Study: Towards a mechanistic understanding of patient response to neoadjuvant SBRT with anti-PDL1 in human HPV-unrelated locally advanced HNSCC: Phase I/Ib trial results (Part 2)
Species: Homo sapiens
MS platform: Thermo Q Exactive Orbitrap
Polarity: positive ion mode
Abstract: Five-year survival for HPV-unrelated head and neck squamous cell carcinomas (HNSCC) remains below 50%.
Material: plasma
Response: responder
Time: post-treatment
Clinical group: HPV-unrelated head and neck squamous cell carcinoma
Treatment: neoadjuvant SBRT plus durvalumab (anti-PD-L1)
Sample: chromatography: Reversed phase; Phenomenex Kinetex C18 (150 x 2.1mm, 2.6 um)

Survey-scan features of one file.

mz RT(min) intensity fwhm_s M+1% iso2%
141.102 0.89 4.5e4 6 - -
73.065 0.89 3.8e4 51 - -
127.039 0.89 3.7e4 13 - -
153.127 0.89 3.3e4 3 - -
238.988 0.89 7.5e4 7 - -
85.065 0.89 5.9e4 27 - -
350.015 0.89 5.1e4 14 - -
342.015 0.89 4.4e4 19 - -
318.999 0.89 4.1e4 8 - -
117.066 0.89 3.3e4 2 - -
332.004 0.90 3.2e5 11 - -
131.534 0.90 2.1e5 2 - -
310.003 0.90 9.2e4 7 - -
112.520 0.90 7.8e4 13 - -
196.993 0.90 7.2e4 8 - -
324.129 0.90 6.9e4 4 - -
328.014 0.90 6.3e4 8 - -
166.018 0.90 5.9e4 12 - -
288.983 0.90 5.9e4 9 - -
294.959 0.90 5.2e4 9 - -
342.029 0.90 4.1e4 4 - -
166.007 0.90 3.8e4 5 - -
344.993 0.90 3.5e4 4 - -
96.515 0.90 3.4e4 2 - -
335.986 0.90 3.1e4 4 - -
235.003 0.91 5.9e4 16 - -
100.039 0.91 5.7e4 55 - -
208.065 0.91 3.6e4 5 - -
180.034 0.91 3.6e4 4 - -
619.974 0.91 3.1e4 4 - -
168.013 0.92 4.8e5 7 - -
170.010 0.92 4.0e4 6 - -
266.014 0.92 3.8e4 3 - -
106.520 0.92 3.3e4 6 - -
291.975 0.92 3.1e5 14 - -
240.987 0.92 1.1e5 20 - -
282.930 0.92 6.3e4 8 - -
313.034 0.92 4.6e4 9 - -
167.017 0.92 4.3e4 5 - -
291.951 0.93 3.6e5 22 - -
281.922 0.93 2.0e5 19 - -
196.008 0.93 1.9e5 8 - -
332.977 0.93 1.5e5 20 - -
219.966 0.93 1.3e5 14 - -
144.997 0.93 7.1e4 11 - -
314.982 0.93 5.8e4 6 - -
169.013 0.93 3.9e4 6 - -
166.058 0.93 3.1e4 2 - -
674.834 0.93 2.7e4 5 - -
238.001 0.94 3.2e4 2 - -
122.547 0.95 1.1e5 4 - -
153.002 0.95 5.4e4 9 - -
118.978 0.95 2.8e4 3 - -
112.520 0.95 8.1e4 4 - -
220.051 0.96 3.0e4 2 - -
107.019 0.96 2.7e4 3 - -
214.003 0.96 9.6e4 13 - -
179.093 0.96 3.0e4 10 - -
324.946 0.97 4.6e4 17 - -
299.933 0.97 4.3e4 9 - -
317.939 0.97 3.3e4 8 - -
338.035 0.97 3.0e4 8 - -
285.984 0.97 2.8e4 3 - -
292.954 0.97 2.8e4 2 - -
130.982 0.98 4.9e4 10 - -
201.024 0.98 4.8e4 9 - -
95.044 0.98 3.6e4 5 - -
129.055 0.98 3.3e4 4 - -
94.065 0.98 2.7e4 4 - -
172.977 0.98 3.3e5 14 - -
152.003 0.98 6.4e4 13 - -
88.503 0.98 6.0e4 18 - -
158.977 0.98 3.3e4 8 - -
190.987 0.98 2.7e4 4 - -
194.049 0.99 4.3e4 14 - -
102.536 0.99 3.0e4 2 - -
224.988 0.99 2.8e4 3 - -
119.957 0.99 2.7e4 6 - -
104.107 0.99 3.4e5 24 - -
127.123 0.99 6.1e4 22 - -
158.081 0.99 3.0e4 23 - -
133.105 1.00 3.7e5 12 - -
196.045 1.00 3.5e5 14 - -
224.039 1.00 2.2e5 14 - -
86.060 1.00 1.5e5 66 - -
120.102 1.00 5.4e4 26 - -
264.964 1.00 5.0e4 12 - -
298.949 1.00 4.0e4 11 - -
195.049 1.00 3.8e4 11 - -
198.041 1.00 3.0e4 9 - -
160.097 1.00 3.0e4 8 - -
101.011 1.00 2.9e4 6 - -
85.028 1.00 2.7e4 30 - -
198.017 1.00 2.6e4 3 - -
181.993 1.01 1.1e5 14 - -
315.079 1.01 3.6e4 13 - -
307.910 1.01 3.5e4 6 - -
291.070 1.01 2.9e4 1 - -
244.987 1.01 2.5e4 3 - -
156.077 1.01 2.0e4 2 - -
237.955 1.02 9.9e4 24 - -
112.519 1.02 7.5e4 2 - -
283.919 1.02 6.7e4 15 - -
127.087 1.02 3.4e4 7 - -
234.956 1.02 2.9e4 3 - -
152.939 1.02 9.4e4 41 - -
187.984 1.02 2.4e4 3 - -
143.107 1.02 2.4e4 7 - -
199.001 1.02 2.2e4 3 - -
293.973 1.03 2.4e4 1 - -
96.961 1.03 2.4e4 4 - -
124.039 1.03 2.3e4 3 - -
77.999 1.03 2.2e4 2 - -
236.957 1.04 7.6e4 26 - -
194.117 1.04 7.4e4 8 - -
101.096 1.04 2.9e4 20 - -
123.080 1.04 2.6e4 7 - -
126.055 1.04 2.5e4 7 - -
118.978 1.04 2.5e4 3 - -
134.928 1.06 6.3e4 42 - -
96.515 1.06 2.8e4 4 - -
235.169 1.06 2.7e4 8 - -
301.141 1.07 2.8e4 23 - -
111.044 1.07 2.3e4 4 - -
198.052 1.07 3.7e4 5 - -
91.028 1.07 3.2e4 4 - -
158.972 1.07 2.5e4 3 - -
87.044 1.08 4.5e4 53 - -
153.066 1.08 1.7e5 10 - -
181.026 1.08 1.3e5 9 - -
112.520 1.08 9.4e4 27 - -
226.084 1.08 6.2e4 8 - -
127.075 1.08 4.1e4 5 - -
149.988 1.08 2.9e4 18 - -
130.123 1.08 2.9e4 15 - -
126.091 1.08 2.7e4 13 - -
116.524 1.08 2.6e4 3 - -
139.112 1.08 2.6e4 10 - -
199.001 1.08 2.5e4 1 - -
94.545 1.08 2.5e4 7 - -
94.065 1.08 2.4e4 3 - -
131.534 1.09 3.6e5 5 - -
218.139 1.09 2.6e5 5 11 -
101.509 1.09 6.7e4 38 - -
162.058 1.09 3.1e4 6 - -
187.931 1.09 3.1e4 11 - -
201.976 1.09 2.6e4 5 - -
237.087 1.09 2.4e4 2 - -
100.510 1.10 4.7e5 51 - -
79.042 1.10 4.0e5 23 - -
195.088 1.10 2.8e4 10 - -
101.012 1.10 2.4e4 4 - -
83.536 1.10 2.3e4 3 - -
232.980 1.10 3.1e4 6 - -
326.937 1.10 2.6e4 4 - -
371.019 1.10 2.1e4 2 - -
81.053 1.12 1.6e5 23 - -
222.081 1.12 5.9e4 14 - -
266.123 1.12 1.3e5 13 - -
133.930 1.12 6.4e4 39 - -
142.086 1.12 4.5e4 51 - -
254.067 1.12 3.6e4 14 - -
184.026 1.12 3.3e4 15 - -
199.169 1.12 2.8e4 10 - -
103.956 1.12 2.6e4 7 - -
115.954 1.12 2.5e4 10 - -
353.116 1.12 2.3e4 3 - -
126.972 1.13 3.4e5 48 - -
130.008 1.13 2.5e5 42 - -
176.953 1.13 2.4e5 37 - -
177.952 1.13 2.3e5 39 - -
346.009 1.13 2.1e5 49 12 -
99.959 1.13 8.5e4 51 - -
131.930 1.13 5.6e4 38 - -
145.035 1.13 4.7e4 47 - -
199.999 1.13 3.5e4 46 - -
182.022 1.13 3.5e4 24 - -
234.956 1.13 3.4e4 10 - -
295.988 1.13 3.1e4 9 - -
325.220 1.13 3.1e4 23 - -
203.994 1.13 3.0e4 4 - -
238.952 1.13 2.9e4 13 - -
156.997 1.13 2.8e4 2 - -
155.991 1.13 2.6e4 17 - -
164.067 1.13 2.2e4 3 - -
146.081 1.13 4.3e4 19 - -
100.967 1.15 1.1e5 54 - -
141.102 1.15 5.1e4 17 - -
85.078 1.15 3.9e4 16 - -
167.013 1.15 3.3e5 43 - -
174.953 1.15 8.3e4 38 - -
167.056 1.15 5.2e4 11 - -
224.988 1.15 2.8e4 32 - -
381.986 1.16 4.1e4 38 - -
116.524 1.16 2.9e4 4 - -
83.068 1.16 6.7e4 24 - -
99.014 1.16 5.2e4 17 - -
132.035 1.16 3.5e4 8 - -
216.981 1.17 5.1e5 28 - -
174.957 1.17 4.7e5 37 - -
172.956 1.17 3.8e5 37 - -
213.983 1.17 1.0e5 26 - -
199.029 1.17 1.0e5 39 - -
145.134 1.17 9.8e4 22 - -
144.138 1.17 9.3e4 23 - -
162.149 1.17 8.1e4 22 - -
194.096 1.17 4.6e4 41 - -
225.080 1.17 3.9e4 12 - -
139.087 1.17 3.8e4 18 - -
211.136 1.17 3.6e4 23 - -
208.039 1.17 3.4e4 29 - -
201.976 1.17 3.0e4 5 - -
159.084 1.17 2.4e4 3 - -
136.925 1.17 2.2e4 3 - -
102.034 1.18 3.9e5 27 - -
125.986 1.18 2.2e5 40 - -
151.035 1.18 1.9e5 44 - -
143.959 1.18 1.5e5 51 - -
193.965 1.18 6.0e4 39 - -
251.074 1.18 4.5e4 13 - -
219.976 1.18 3.9e4 34 - -
95.044 1.18 3.8e4 11 - -
127.972 1.18 3.8e4 44 - -
97.040 1.18 2.7e4 19 - -
303.920 1.18 2.6e4 12 - -
157.097 1.18 2.6e4 3 - -
160.097 1.18 2.6e4 4 - -
115.964 1.18 5.0e5 52 - -
201.008 1.18 2.0e5 17 - -
266.086 1.18 3.7e4 13 - -
153.033 1.18 2.8e4 20 - -
226.073 1.19 4.5e4 12 - -
96.961 1.19 2.7e4 8 - -
98.961 1.19 9.6e4 51 - -
250.075 1.19 4.9e4 16 - -
101.011 1.19 2.7e4 4 - -
170.961 1.19 2.6e4 7 - -
114.965 1.19 2.2e4 4 - -
315.079 1.19 2.2e4 2 - -
224.076 1.20 5.1e5 14 - -
158.003 1.20 4.5e5 40 - -
252.071 1.20 4.3e5 15 11 -
87.092 1.20 2.3e5 42 - -
171.034 1.20 1.1e5 39 - -
349.007 1.20 5.5e4 47 - -
223.080 1.20 4.7e4 15 - -
142.123 1.20 4.3e4 23 - -
127.075 1.20 3.9e4 2 - -
102.536 1.20 3.4e4 28 - -
156.997 1.20 2.7e4 4 - -
227.200 1.20 2.3e4 7 - -
242.034 1.21 8.5e4 16 - -
155.974 1.21 4.8e4 49 - -
125.529 1.21 3.5e4 18 - -
144.043 1.21 3.3e4 33 - -
298.895 1.21 3.0e4 14 - -
219.019 1.21 2.4e4 4 - -
164.067 1.21 2.3e4 3 - -
159.113 1.21 3.7e4 19 - -
99.014 1.22 5.1e4 3 - -
205.045 1.22 3.0e4 16 - -
137.096 1.22 2.9e4 3 - -
110.009 1.22 2.4e4 4 - -
193.989 1.22 2.4e4 11 - -
137.964 1.22 2.2e4 7 - -
102.013 1.22 1.0e5 42 - -
229.055 1.22 7.2e4 17 - -
373.013 1.22 6.2e4 16 - -
96.515 1.22 3.3e4 9 - -
139.963 1.22 2.7e4 13 - -
235.169 1.23 2.3e4 7 - -
127.074 1.24 3.0e4 7 - -
138.480 1.24 2.8e4 13 - -
187.008 1.24 2.5e4 8 - -
189.980 1.24 2.4e4 4 - -
140.011 1.24 2.4e4 4 - -
326.937 1.24 2.3e4 4 - -
371.019 1.25 2.7e4 11 - -
183.029 1.25 2.7e4 9 - -
214.988 1.25 2.0e4 4 - -
70.029 1.25 5.1e4 12 - -
99.014 1.27 4.8e4 3 - -
652.733 1.27 2.5e4 6 - -
155.070 1.27 2.3e4 7 - -
91.028 1.27 2.0e4 3 - -
372.015 1.28 4.3e4 13 - -
77.999 1.28 2.5e4 5 - -
119.081 1.29 7.5e4 14 - -
103.087 1.29 7.0e4 21 - -
252.053 1.29 6.8e4 14 - -
117.066 1.29 4.9e4 32 - -
127.075 1.29 4.3e4 9 - -
118.978 1.29 3.3e4 30 - -
142.097 1.29 3.0e4 14 - -
113.107 1.29 2.8e4 13 - -
370.015 1.29 2.6e4 7 - -
270.900 1.29 2.6e4 3 - -
201.972 1.29 2.4e4 9 - -
187.931 1.29 2.1e4 2 - -
250.941 1.29 1.8e4 2 - -
131.082 1.29 1.6e5 14 - -
111.092 1.29 5.4e4 32 - -
101.011 1.29 2.6e4 3 - -
187.985 1.29 2.5e4 7 - -
139.098 1.29 2.1e4 3 - -
149.940 1.30 5.5e4 39 - -
179.093 1.30 3.2e4 18 - -
86.084 1.30 2.7e4 21 - -
143.107 1.30 2.4e4 6 - -
234.043 1.30 5.5e4 20 - -
83.536 1.30 2.2e4 4 - -
211.131 1.30 1.7e4 3 - -
128.019 1.31 4.2e4 39 - -
132.035 1.31 3.5e4 3 - -
123.080 1.31 2.2e4 13 - -
163.998 1.32 2.7e4 2 - -
121.971 1.32 2.6e4 10 - -
75.055 1.32 2.6e5 28 - -
126.103 1.32 1.1e5 13 - -
128.118 1.32 5.4e4 26 - -
129.066 1.32 5.2e4 16 - -
118.050 1.32 3.5e4 35 - -
173.030 1.32 2.2e4 3 - -
204.967 1.32 2.2e4 3 - -
101.096 1.32 2.2e4 2 - -
172.019 1.32 2.1e4 3 - -
116.524 1.32 2.1e4 2 - -
148.977 1.35 1.2e5 33 - -
180.950 1.35 7.0e4 11 - -
182.948 1.35 5.4e4 12 - -
170.961 1.35 2.7e4 7 - -
114.966 1.35 2.2e4 3 - -
151.950 1.35 6.6e4 10 - -
171.959 1.35 4.0e4 34 - -
154.936 1.35 3.3e4 34 - -
153.002 1.35 2.4e4 8 - -
132.066 1.35 2.1e4 6 - -
162.967 1.36 3.7e5 47 - -
186.956 1.36 2.6e5 39 - -
159.969 1.36 1.8e5 46 - -
167.977 1.36 1.6e5 14 - -
116.972 1.36 1.4e5 50 - -
192.976 1.36 1.3e5 18 - -
149.953 1.36 1.2e5 11 - -
194.975 1.36 1.0e5 12 - -
151.941 1.36 7.1e4 36 - -
97.514 1.36 6.3e4 36 - -
99.014 1.36 5.5e4 5 - -
153.949 1.36 4.3e4 11 - -
161.003 1.36 3.8e4 13 - -
189.997 1.36 3.3e4 9 - -
98.955 1.36 3.1e4 29 - -
169.960 1.36 3.0e4 7 - -
158.972 1.36 3.0e4 22 - -
188.998 1.36 2.7e4 10 - -
212.003 1.36 2.4e4 2 - -
171.138 1.36 2.3e4 9 - -
184.946 1.36 2.3e4 4 - -
250.147 1.36 2.3e4 6 - -
159.964 1.36 2.2e4 5 - -
144.957 1.37 4.7e5 49 - -
141.959 1.37 4.1e5 48 - -
190.979 1.37 2.6e5 13 - -
120.024 1.37 2.0e5 40 - -
161.970 1.37 1.3e5 48 - -
98.071 1.37 8.4e4 26 - -
143.997 1.37 8.2e4 43 - -
99.055 1.37 6.7e4 52 - -
167.963 1.37 5.3e4 9 - -
100.087 1.37 4.7e4 41 - -
140.082 1.37 4.4e4 34 - -
162.002 1.37 4.0e4 12 - -
76.076 1.37 2.2e4 2 - -
108.067 1.37 2.2e4 3 - -
157.122 1.37 2.2e4 5 - -
97.065 1.37 2.1e4 3 - -
84.960 1.37 1.9e4 8 - -
137.096 1.37 2.1e4 6 - -
149.966 1.38 2.1e4 3 - -
108.517 1.39 1.8e5 50 - -
88.023 1.39 3.3e4 21 - -
122.060 1.39 2.9e4 27 - -
193.989 1.39 2.3e4 2 - -
259.069 1.39 2.0e4 4 - -
109.515 1.39 1.0e5 13 - -
384.965 1.39 3.0e4 10 - -
125.060 1.39 2.2e4 9 - -
162.998 1.40 3.7e5 15 - -
533.937 1.40 3.3e5 19 16 -
131.974 1.40 1.6e5 46 - -
141.979 1.40 1.2e5 19 - -
189.959 1.40 1.1e5 32 - -
510.862 1.40 1.1e5 25 - -
176.013 1.40 9.4e4 44 - -
115.954 1.40 4.1e4 33 - -
191.956 1.40 3.1e4 22 - -
164.995 1.40 2.7e4 10 - -
91.050 1.40 2.7e4 12 - -
227.200 1.40 2.6e4 5 - -
217.959 1.40 2.5e4 3 - -
